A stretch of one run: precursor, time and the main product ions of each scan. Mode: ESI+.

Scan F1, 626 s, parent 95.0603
[53.9978,100] [95.0601,80] [54.0343,54] [68.0497,21]

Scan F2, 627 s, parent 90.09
[72.0805,100] [90.0913,53] [70.0650,12] [57.0574,3]

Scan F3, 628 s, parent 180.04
[56.9652,100] [116.0021,16] [105.0335,16] [97.9911,8] [134.0125,3]

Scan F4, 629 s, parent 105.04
[59.0688,100] [58.0656,37]

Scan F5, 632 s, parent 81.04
[54.0343,100] [53.9978,34] [71.9327,3] [76.9322,2]

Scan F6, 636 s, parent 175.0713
[175.0704,100] [61.0400,66] [97.0287,53] [85.0288,47] [115.0393,42] [71.0131,15] [130.0498,14] [84.0448,14] [84.0804,14] [69.0335,13] [70.0288,12] [158.0815,11] [129.1017,9] [114.0542,5] [56.0498,4] [130.0854,4] [53.0023,3] [57.0337,3] [112.0758,2] [102.0548,2] [100.0755,2]

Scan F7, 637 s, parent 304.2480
[111.1164,100] [69.0701,79] [199.1684,12] [55.0544,12] [53.0024,6] [83.0851,2] [57.0700,2]

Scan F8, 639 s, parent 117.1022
[58.0652,100] [117.1026,98] [100.0992,92] [99.0918,6]

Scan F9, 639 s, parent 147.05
[64.9274,100] [123.9649,94] [86.0597,10] [101.0791,7] [83.0685,5] [61.0108,5] [105.9542,4]

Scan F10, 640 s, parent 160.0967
[160.0968,100] [88.0755,24] [58.0652,13] [100.0754,5] [70.0650,5] [114.0911,5] [72.0805,2] [102.0548,2] [96.0809,2] [82.0653,2] [142.0866,1] [73.0283,1]

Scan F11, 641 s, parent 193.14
[59.0495,100] [152.0428,11] [117.0907,4] [88.0393,3] [186.9268,3] [124.8281,2]

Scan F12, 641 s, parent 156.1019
[156.1019,100] [138.0910,32] [70.0651,24] [69.0335,10] [87.0441,8] [110.0707,7] [120.0802,6] [95.0601,3] [115.0496,3] [110.0959,3] [83.0600,2] [56.0498,1] [52.9533,1]

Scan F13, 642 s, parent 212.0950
[212.0959,100] [58.0653,15] [123.0110,14] [72.0806,13] [90.0914,7] [88.0754,4] [168.0683,4] [59.0495,3] [53.0023,3] [70.0649,2] [136.0619,1]

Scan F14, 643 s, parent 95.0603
[95.0601,100] [53.9978,90] [54.0343,53] [68.0497,27] [68.0129,3]

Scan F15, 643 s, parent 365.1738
[85.0287,100] [365.1773,62] [185.0810,43] [58.9952,7] [144.1013,4] [83.0492,3] [60.0810,3] [84.0810,3] [55.0547,3] [86.9895,2]

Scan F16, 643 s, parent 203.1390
[100.0756,100] [203.1382,47] [126.0916,13] [72.0446,11] [58.0651,6] [98.0601,5] [185.1292,5] [125.1077,4] [186.1126,2]

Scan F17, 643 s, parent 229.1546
[229.1533,100] [70.0651,76] [142.0866,26] [58.0653,10] [96.0812,7] [60.0812,5] [114.0556,4] [68.0498,3] [114.0911,3] [124.0762,2] [59.0730,2]

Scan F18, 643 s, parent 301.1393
[84.0445,100] [81.0697,41] [130.0501,38] [172.0963,35] [137.0594,32] [109.0645,25] [79.0539,19] [129.0653,15] [127.0752,14] [83.0599,14] [85.0651,13] [154.0867,13] [147.0766,12] [67.0545,11] [56.0499,10] [155.0710,8] [91.0543,7] [265.1212,7] [101.0704,6] [102.0548,6] [256.1193,6] [238.1065,5]

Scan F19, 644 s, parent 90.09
[72.0811,100] [90.0913,50] [70.0650,12] [57.0574,4]

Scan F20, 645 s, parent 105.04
[59.0688,100] [58.0657,45] [59.0623,15] [58.9939,3]

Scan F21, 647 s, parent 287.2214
[111.1166,100] [69.0701,77] [55.0543,20] [117.1027,5] [255.8242,4] [132.0926,4] [53.0023,4] [114.0115,4] [64.8868,3]

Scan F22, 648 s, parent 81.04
[54.0343,100] [53.9978,25]

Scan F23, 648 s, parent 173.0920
[70.0652,100] [173.0923,65] [127.0496,17] [98.0603,16] [127.0862,14] [99.0555,11] [56.0497,9] [84.0437,7] [116.0700,6] [83.0600,3] [98.0473,3] [68.0492,3] [97.0712,2] [80.0492,2]

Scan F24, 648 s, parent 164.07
[147.0480,100] [61.0109,64] [119.0165,34] [87.0442,24] [73.0106,14] [101.0059,8] [100.0242,7] [69.0335,4] [118.0349,3]

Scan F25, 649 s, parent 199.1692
[69.0701,100] [111.1165,69] [55.0544,19] [53.0023,8] [158.1550,5] [83.0852,3] [181.0712,3] [71.0492,2]

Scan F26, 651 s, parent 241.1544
[241.1533,100] [58.0653,29] [84.0804,15] [70.0651,6] [196.0967,6] [128.1071,3] [134.0964,2] [98.0961,2] [168.1031,1] [197.1291,1] [100.1125,1] [144.1013,1]

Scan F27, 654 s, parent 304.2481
[111.1165,100] [69.0701,72] [199.1685,12] [55.0544,11] [53.0025,5] [126.0554,3] [83.0851,2]

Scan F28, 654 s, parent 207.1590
[89.0595,100] [57.0701,28] [151.0960,18] [133.0859,17] [55.0547,15] [101.0965,15] [165.1131,6] [107.0699,6] [83.0859,5] [53.0027,4] [83.0600,4] [148.0870,4] [124.0868,4] [119.8696,4] [181.9525,4] [107.0604,3] [60.0315,3]

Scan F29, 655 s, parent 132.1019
[132.1012,100] [58.0652,29] [59.0732,10] [60.0811,6] [73.0284,5] [114.0912,1]

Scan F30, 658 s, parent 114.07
[86.0712,100] [104.0812,12] [80.9037,11]

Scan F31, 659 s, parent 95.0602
[95.0601,100] [53.9978,91] [54.0343,58] [68.0498,27] [55.9353,2]

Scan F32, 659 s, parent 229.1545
[229.1534,100] [70.0651,68] [142.0866,26] [58.0653,10] [96.0811,7] [60.0811,6] [114.0553,4] [114.0912,2] [59.0731,2]

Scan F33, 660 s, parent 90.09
[72.0811,100] [90.0913,48] [70.0651,10] [57.0574,3]

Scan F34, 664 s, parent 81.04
[54.0343,100] [53.9978,38] [79.1132,4] [68.0353,4] [74.0892,4] [73.9509,4] [64.0638,3]

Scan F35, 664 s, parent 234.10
[187.8827,100] [210.8993,45] [62.9294,36] [198.0768,21] [144.9929,9] [55.0182,5] [169.8717,5] [216.0861,4] [170.0822,3] [70.0288,3] [217.1080,3]

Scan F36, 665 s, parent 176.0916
[98.0600,100] [176.0917,69] [87.0441,63] [70.0649,50] [116.0709,50] [71.0491,30] [140.0713,16] [69.0335,16] [60.0810,9] [121.9655,4] [90.0548,4] [158.0814,4] [72.0445,3]

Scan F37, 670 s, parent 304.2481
[111.1164,100] [69.0700,71] [55.0544,13] [199.1684,11] [53.0024,5]

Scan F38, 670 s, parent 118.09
[72.0806,100] [58.0656,12] [71.0492,7] [100.0765,5]

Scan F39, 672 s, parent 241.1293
[124.0867,100] [224.1020,36] [170.0934,26] [109.0763,19] [241.1285,17] [83.0600,16] [96.0685,6] [171.1137,5] [125.1078,5] [195.1259,5] [136.0876,5] [56.0498,4] [178.0971,4] [68.0497,4] [84.0810,4] [189.9644,3] [97.0758,3] [67.0420,3] [69.0678,2] [66.9068,2]

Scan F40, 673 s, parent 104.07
[58.0652,100] [104.0702,38] [86.0597,22] [57.0337,19]

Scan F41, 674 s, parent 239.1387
[84.0811,100] [239.1371,53] [110.0598,47] [130.0867,29] [193.1325,11] [56.0498,8] [67.0544,4] [122.9591,2] [232.9911,2] [81.0703,2] [105.9254,2] [233.1936,2]

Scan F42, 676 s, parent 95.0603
[53.9979,100] [95.0602,91] [54.0341,57] [68.0492,15] [50.9465,3]

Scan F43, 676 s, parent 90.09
[72.0806,100] [90.0913,52] [70.0651,11] [57.0574,3] [56.0498,2]

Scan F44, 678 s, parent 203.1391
[84.0804,100] [203.1382,73] [98.0962,59] [143.1171,22] [130.0855,14] [161.1277,12] [70.0651,11] [67.0545,7] [56.0498,4] [126.0917,4] [85.0643,3] [167.1173,3]

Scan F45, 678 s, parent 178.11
[178.1081,100] [102.0910,12] [60.0810,10] [58.0651,6] [91.0396,6] [125.0839,5]

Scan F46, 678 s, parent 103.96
[58.0652,100] [86.0597,22] [57.0337,19]

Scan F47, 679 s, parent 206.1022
[129.0543,100] [111.0442,33] [69.0336,29] [189.0758,18] [171.0647,18] [83.0493,11] [55.0547,11] [135.0440,6] [79.0547,5] [107.0489,4] [153.0543,3]

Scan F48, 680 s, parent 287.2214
[111.1164,100] [69.0701,94] [55.0543,18] [53.0023,5] [115.8650,4] [96.0711,3] [84.0437,3]

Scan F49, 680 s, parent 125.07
[125.0708,100] [96.0684,100] [97.0759,85] [81.0447,17] [95.0601,8]

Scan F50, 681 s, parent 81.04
[54.0343,100] [53.9978,32]

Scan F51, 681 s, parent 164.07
[100.0242,100] [118.0348,79] [119.0165,17] [123.0399,17] [147.0482,15] [82.0139,9] [141.0513,5] [73.0106,3] [121.8315,2]

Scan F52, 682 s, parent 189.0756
[129.0542,100] [69.0335,52] [111.0441,34] [55.0544,27] [83.0491,19] [135.0436,11] [79.0545,10] [107.0488,7] [171.0647,7] [107.0604,7] [125.0600,2] [153.0542,2] [148.0869,2] [53.0389,2] [66.0340,2]

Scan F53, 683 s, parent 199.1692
[69.0700,100] [111.1164,67] [55.0547,13] [53.0024,10] [83.0858,5] [158.1549,2] [181.0711,2] [57.0705,2]

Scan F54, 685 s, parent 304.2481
[111.1165,100] [69.0700,71] [199.1689,12] [55.0547,10] [53.0027,6] [83.0851,4] [172.0805,2] [71.0492,2]

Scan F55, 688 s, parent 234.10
[187.8830,100] [210.8996,55] [62.9295,44] [144.9929,23] [84.0444,6] [112.0735,6] [169.8721,2] [217.1080,2]

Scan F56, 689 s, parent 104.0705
[58.0656,100] [104.0701,30] [57.0337,17] [86.0604,12] [62.9819,5]

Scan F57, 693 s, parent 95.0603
[53.9978,100] [95.0601,87] [54.0343,48] [68.0497,16] [64.9626,2]

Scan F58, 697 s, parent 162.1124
[162.1120,100] [85.0645,57] [116.1069,51] [67.0541,24] [103.0388,10] [57.0703,8] [85.0279,7] [98.0962,7] [60.0812,7] [71.0492,5] [57.0337,4] [95.0487,2] [58.0651,2] [102.0910,2] [65.0387,2] [70.0650,1]

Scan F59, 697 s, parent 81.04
[54.0343,100] [53.9978,39]

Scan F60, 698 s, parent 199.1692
[69.0701,100] [111.1165,67] [55.0544,18] [53.0027,9] [83.0859,4] [57.0701,2]

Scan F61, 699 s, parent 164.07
[100.0243,100] [118.0350,68] [123.0406,13] [141.0513,9] [82.0139,3] [68.0497,3] [80.0499,3] [58.0656,2] [60.0448,2] [100.0755,2]

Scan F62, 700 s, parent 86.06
[86.0597,100] [57.0337,53] [82.9217,25] [62.0741,22] [61.0520,21]

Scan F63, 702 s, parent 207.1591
[89.0597,100] [57.0702,39] [101.0955,21] [55.0543,20] [133.0860,18] [151.0960,8] [165.1132,7] [83.0852,6] [107.0699,5] [108.8477,4] [124.0868,4] [189.0020,4] [166.9740,3] [51.0284,3]

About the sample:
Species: Homo sapiens
Acquired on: Q Exactive
Clinical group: resistant hypertension patients
Method: pHILIC, Q Exactive, positive mode MS/MS
Smoking: ExSmoker
Extract: chloroform/methanol/water (1:3:1)
Material: urine
Title: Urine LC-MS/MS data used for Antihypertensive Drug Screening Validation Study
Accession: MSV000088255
